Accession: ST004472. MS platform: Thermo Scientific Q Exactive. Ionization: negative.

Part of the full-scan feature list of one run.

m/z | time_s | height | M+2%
399.007 | 693 | 1.8e4 | -
382.976 | 693 | 1.3e4 | -
398.981 | 693 | 1.3e4 | -
340.965 | 693 | 1.1e4 | -
481.010 | 693 | 1.1e4 | -
145.070 | 693 | 1.1e4 | -
75.029 | 695 | 2.5e4 | -
125.035 | 695 | 1.1e4 | -
181.014 | 696 | 4.8e4 | -
130.051 | 696 | 4.7e4 | -
157.025 | 696 | 4.1e4 | -
102.019 | 696 | 2.0e4 | -
144.030 | 696 | 1.3e4 | -
179.021 | 696 | 1.3e4 | -
103.003 | 696 | 1.3e4 | -
181.025 | 696 | 1.2e4 | -
134.036 | 696 | 1.2e4 | -
117.002 | 696 | 1.1e4 | -
127.026 | 698 | 7.0e4 | -
182.009 | 698 | 5.9e4 | -
141.030 | 698 | 5.8e4 | -
94.030 | 698 | 5.4e4 | -
110.025 | 698 | 3.6e4 | -
164.010 | 698 | 3.5e4 | -
135.031 | 698 | 1.8e4 | -
154.026 | 698 | 1.8e4 | -
154.014 | 698 | 1.8e4 | -
84.020 | 698 | 1.3e4 | -
126.019 | 698 | 1.1e4 | -
156.030 | 698 | 8.8e3 | -
129.019 | 699 | 2.3e4 | -
162.031 | 699 | 1.2e4 | -
279.000 | 699 | 1.1e4 | -
187.061 | 699 | 1.0e4 | -
116.969 | 701 | 1.1e4 | -
196.025 | 701 | 9.7e3 | -
118.918 | 702 | 1.1e4 | -
119.058 | 702 | 1.1e4 | -
197.020 | 704 | 1.1e4 | -
102.038 | 704 | 9.2e3 | -
